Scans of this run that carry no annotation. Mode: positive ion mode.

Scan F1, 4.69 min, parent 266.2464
121.069	35
122.935	19
130.999	24
132.099	23
135.002	28
146.166	23
175.900	22
179.140	30
198.954	27
203.173	29
208.128	26
210.937	19
230.190	17
234.211	21
236.238	23
249.232	33
264.193	22
266.248	100

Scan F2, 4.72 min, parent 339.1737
117.058	35
130.037	41
145.095	19
162.104	23
225.139	23
238.968	28
240.080	44
240.232	100
254.015	31
267.874	11
268.846	8
271.129	28
275.145	33
279.187	30
284.775	38
303.194	26
308.132	43
319.224	31
323.287	35
333.654	15
337.103	70
337.157	28
337.210	39
337.307	10
339.171	64

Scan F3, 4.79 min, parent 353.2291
167.109	9
169.083	5
185.775	3
190.135	7
217.103	5
241.077	13
245.108	8
253.904	5
265.258	8
267.158	5
297.190	13
312.240	12
317.204	7
333.203	13
335.216	29
336.218	3
337.248	8
338.221	13
351.172	7
351.216	19
353.227	100

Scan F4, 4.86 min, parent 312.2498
83.013	39
121.038	27
131.090	24
204.139	16
221.155	24
224.936	27
241.121	33
241.189	25
245.081	100
246.088	26
247.244	10
249.176	19
252.163	23
254.949	40
257.146	36
266.102	7
279.204	20
282.851	18
290.154	36
296.090	26
296.268	20
309.233	26
310.224	30
310.267	45
312.253	57

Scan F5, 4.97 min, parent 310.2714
95.049	15
103.057	11
113.057	9
119.047	16
121.117	14
143.072	13
163.071	13
165.062	12
177.153	12
178.071	11
185.097	12
187.183	11
191.061	14
195.817	11
245.078	12
249.192	11
251.163	11
265.217	11
269.170	13
275.204	13
276.190	4
277.315	12
290.168	10
291.203	6
292.209	6
293.210	12
293.718	4
293.756	11
295.217	15
306.778	12
308.190	26
310.272	100

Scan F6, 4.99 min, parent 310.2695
95.061	24
106.948	8
118.031	11
121.102	11
137.061	15
145.866	15
167.804	14
223.121	6
227.195	10
233.186	16
239.113	12
240.864	13
245.043	13
245.081	16
247.257	7
251.131	16
269.140	23
269.254	16
275.195	15
291.142	13
291.893	16
293.225	13
308.216	16
308.275	13
310.266	100

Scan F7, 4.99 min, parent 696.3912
198.096	27
212.008	27
220.055	27
270.791	18
271.090	29
275.162	22
283.095	20
283.176	25
335.197	34
360.222	20
378.300	21
381.193	32
390.171	27
407.122	20
430.900	22
446.226	33
467.224	30
497.188	22
511.082	20
522.802	22
541.103	25
554.317	20
565.284	19
604.381	28
630.847	25
633.279	20
637.392	21
685.367	24
685.900	35
692.868	20
693.383	22
693.942	24
694.381	30
694.410	30
694.844	28
696.382	100

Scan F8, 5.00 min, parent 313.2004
107.965	15
109.101	17
113.093	14
133.091	13
135.048	12
193.124	15
194.124	11
195.998	14
197.195	12
209.118	15
214.220	31
226.092	11
232.208	13
234.196	13
239.079	13
245.093	14
249.975	13
250.248	28
254.911	16
259.212	15
261.184	16
263.235	18
267.197	14
268.272	12
269.137	17
275.079	13
275.875	16
280.261	87
294.237	12
295.220	14
298.128	15
298.277	25
309.366	11
311.212	20
311.274	15
313.199	100

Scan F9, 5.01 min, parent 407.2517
94.047	12
113.074	14
121.042	25
132.988	13
135.069	15
141.124	13
161.097	14
185.108	13
187.916	11
190.880	14
207.204	17
268.999	7
269.182	9
273.178	6
279.074	7
285.155	15
294.244	9
306.669	15
333.138	11
339.217	10
346.211	9
347.141	12
349.202	8
369.291	6
376.227	11
384.714	10
389.244	8
391.249	7
393.172	9
394.899	5
398.399	4
403.400	12
405.227	22
405.262	9
407.253	100

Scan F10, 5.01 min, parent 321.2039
94.877	26
112.086	18
113.055	23
122.080	28
124.125	18
165.979	23
202.091	12
203.105	18
230.018	9
230.208	19
231.181	16
238.224	23
251.825	18
262.217	27
276.163	18
279.234	18
299.949	13
301.256	18
301.329	5
303.249	15
305.058	13
319.183	35
319.224	12
321.205	100

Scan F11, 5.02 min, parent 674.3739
171.133	28
194.080	35
223.092	28
226.937	28
246.997	25
267.109	20
272.254	26
331.186	23
362.867	25
371.218	39
381.267	33
384.280	28
434.207	19
445.276	26
447.189	23
448.229	23
463.265	19
469.178	26
483.320	32
551.289	35
593.131	55
618.253	24
618.317	23
625.977	21
636.357	20
648.352	26
671.296	24
671.368	20
671.528	32
672.298	31
672.401	30
672.777	38
674.373	100

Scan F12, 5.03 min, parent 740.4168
94.037	77
107.051	55
116.071	52
216.096	61
271.165	53
323.066	45
376.861	45
400.169	60
404.929	42
405.217	52
421.156	45
431.285	50
451.175	45
455.153	58
455.187	50
521.264	100
540.348	53
547.124	42
563.417	47
588.747	65
637.849	84
643.300	60
669.256	69
674.709	55
675.956	89
685.422	47
696.072	60
696.755	56
708.472	56
709.908	53
720.415	48
730.918	74
737.416	45
738.708	79
738.903	68

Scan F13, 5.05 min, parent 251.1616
107.884	20
122.127	11
148.117	14
162.048	14
177.957	15
181.122	16
183.118	11
186.152	17
190.072	4
193.166	16
208.165	11
218.155	19
222.907	15
224.244	13
225.279	17
228.992	14
235.202	15
238.154	12
249.113	15
249.151	20
249.233	13
251.162	100

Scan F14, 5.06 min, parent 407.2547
121.037	27
203.074	20
233.907	17
289.263	13
311.101	24
317.208	18
345.197	19
348.983	17
364.439	7
370.294	9
386.230	18
390.175	16
390.246	24
391.253	18
391.280	18
400.372	6
402.162	17
404.236	20
405.179	28
405.249	12
407.260	100

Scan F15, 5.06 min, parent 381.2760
147.074	74
149.088	17
151.082	79
169.090	52
197.119	81
228.195	22
229.146	52
230.244	66
267.132	76
282.229	78
291.193	60
293.169	78
294.097	48
295.125	21
307.147	100
311.186	26
321.283	69
331.288	64
333.280	40
342.112	66
348.210	59
361.175	67
363.220	57
364.241	41
365.252	72
366.265	69
374.962	55
377.762	31
379.194	64
379.239	64
379.291	79

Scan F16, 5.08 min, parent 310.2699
95.047	10
108.039	12
125.063	7
141.948	10
153.159	9
175.952	15
181.160	8
191.849	1
212.248	8
227.132	6
229.197	10
245.003	7
252.846	11
255.114	13
255.321	1
262.733	8
271.125	8
280.159	6
293.207	8
303.274	8
306.987	4
308.121	7
310.272	100

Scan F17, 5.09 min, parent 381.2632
124.121	16
156.074	14
208.797	9
214.936	19
221.797	5
229.975	7
239.245	15
243.183	27
302.044	14
319.242	16
326.721	26
329.208	16
341.211	20
345.237	16
356.004	21
359.135	16
376.405	16
378.292	7
379.194	23
379.242	41
379.270	15
381.263	100

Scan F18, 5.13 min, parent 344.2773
124.925	14
129.081	16
146.063	15
174.996	21
201.077	16
235.086	11
240.226	25
267.123	15
285.189	16
285.280	10
287.199	8
301.208	18
316.981	23
325.248	11
325.284	18
328.245	12
328.999	20
329.205	7
342.050	5
344.280	100

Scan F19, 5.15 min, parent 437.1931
105.068	17
126.011	16
156.941	14
159.057	13
177.084	19
181.052	20
216.761	18
245.143	12
267.767	28
285.128	13
287.165	12
298.255	11
300.901	4
305.148	9
308.118	15
315.678	21
318.375	17
322.168	12
323.678	17
326.268	18
327.225	15
333.174	12
349.087	20
368.328	9
370.880	9
374.273	13
382.145	22
384.936	11
415.181	16
419.320	18
421.319	16
433.867	12
435.221	6
435.282	10
437.193	100

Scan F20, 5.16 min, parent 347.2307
82.935	54
123.076	63
138.156	37
152.094	38
164.191	23
211.102	58
226.116	49
237.109	59
242.123	38
275.201	35
277.179	43
281.166	54
287.211	47
288.196	30
291.043	49
305.200	42
305.249	37
305.844	15
307.227	47
307.252	40
308.764	30
309.236	33
311.214	56
313.831	52
315.745	26
319.879	41
329.024	44
330.301	52
344.273	44
345.171	47
345.207	100
345.278	31

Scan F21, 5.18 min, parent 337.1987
134.099	26
135.002	26
136.056	27
167.832	31
233.940	24
249.220	27
267.165	20
277.162	15
277.232	26
291.199	26
293.053	21
297.115	24
303.183	13
304.669	35
314.195	16
317.200	17
319.228	34
322.150	26
335.186	24
335.218	78
335.263	28
337.196	100

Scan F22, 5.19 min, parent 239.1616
101.058	9
123.048	9
128.986	7
135.122	10
139.112	5
145.035	6
160.027	6
163.071	6
177.028	6
181.050	8
189.156	8
191.061	8
195.110	11
197.142	7
198.974	8
205.072	5
205.162	9
206.074	6
211.127	8
212.118	9
219.176	8
220.105	9
221.154	7
223.214	9
236.933	9
237.071	9
237.113	16
237.147	12
237.214	9
239.163	100

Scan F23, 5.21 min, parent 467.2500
76.914	5
92.056	27
162.134	26
181.098	28
208.205	26
225.132	32
239.171	27
286.026	24
328.219	43
330.915	28
357.208	34
358.158	23
359.237	35
388.199	35
403.232	50
411.103	33
419.764	36
424.147	37
427.745	39
431.764	43
464.225	15
464.294	22
464.332	29
465.190	26
465.229	18
465.285	14
465.328	29
467.248	100

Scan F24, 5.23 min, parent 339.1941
95.061	15
97.064	17
137.133	19
150.110	17
183.002	17
189.165	14
200.961	19
202.136	11
213.099	18
214.128	12
214.158	13
215.102	10
217.183	19
223.160	10
226.221	11
228.896	14
231.178	16
243.171	6
257.076	16
279.064	16
279.227	17
290.161	4
291.223	12
296.138	13
311.214	20
321.172	16
325.158	8
326.110	17
337.094	26
337.205	38
337.237	25
339.195	100

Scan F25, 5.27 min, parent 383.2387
122.028	12
130.051	12
132.044	10
147.948	13
159.082	5
173.123	12
220.921	6
244.249	14
249.170	10
271.155	13
292.077	12
296.676	5
301.053	14
308.803	13
316.308	10
319.157	11
329.086	12
331.125	14
338.137	11
351.258	12
360.253	12
363.254	14
364.340	14
380.286	15
381.174	7
381.264	61
383.240	100

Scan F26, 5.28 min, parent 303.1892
149.136	31
152.935	8
184.035	31
197.142	54
240.232	100
241.248	27
245.077	53
246.138	31
257.041	26
258.883	12
263.201	35
274.136	25
301.201	31
301.285	41

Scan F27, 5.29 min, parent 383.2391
101.038	5
135.041	4
145.095	5
157.995	5
159.080	5
160.103	5
161.004	5
175.175	6
188.963	5
273.142	5
284.209	5
293.212	5
295.150	4
297.109	9
311.169	5
317.357	4
321.262	4
332.993	4
335.274	4
340.198	5
340.223	4
343.130	5
345.249	4
354.875	5
364.208	4
365.264	4
366.395	4
367.251	6
367.420	5
368.249	4
374.813	4
375.699	4
380.296	5
380.321	4
381.264	24
383.240	100

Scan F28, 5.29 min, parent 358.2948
77.005	17
129.063	11
141.093	19
144.100	16
157.053	13
175.110	19
180.077	20
197.184	18
198.063	16
210.230	19
230.145	11
232.203	15
245.081	16
249.186	10
280.246	16
288.172	9
292.080	14
294.281	14
298.259	14
299.218	18
317.166	18
323.259	17
324.137	16
339.302	16
340.267	13
343.254	36
344.237	3
354.009	9
354.245	12
355.182	4
356.225	16
356.282	7
358.293	100

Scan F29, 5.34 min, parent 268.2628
94.980	8
95.049	8
97.106	3
100.010	9
137.094	9
151.112	10
178.063	9
188.952	1
189.962	9
193.122	2
208.168	5
209.146	6
211.996	8
212.078	12
213.828	7
214.753	6
215.181	9
219.056	4
227.156	5
234.187	8
235.215	6
236.088	8
238.258	11
241.777	13
246.135	8
251.147	2
251.201	6
252.726	5
253.049	6
266.141	7
266.178	8
268.263	100

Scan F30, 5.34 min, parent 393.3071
105.058	8
110.071	6
126.054	6
141.027	4
149.017	5
154.097	5
156.074	6
160.111	4
184.027	5
217.092	9
225.118	5
249.145	5
268.259	5
290.242	10
291.250	5
295.245	6
298.369	8
311.116	6
316.308	8
323.803	5
328.177	6
335.301	16
336.306	8
345.001	7
346.289	6
349.318	5
352.113	5
358.242	6
373.250	6
373.300	5
376.297	5
391.237	6
391.273	6
391.320	5
391.470	5
393.306	100

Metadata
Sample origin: Homo sapiens
Mass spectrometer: maXis
Preparation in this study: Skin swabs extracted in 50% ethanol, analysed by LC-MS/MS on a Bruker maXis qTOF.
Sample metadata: material: facial skin swab; time: day 6
Study: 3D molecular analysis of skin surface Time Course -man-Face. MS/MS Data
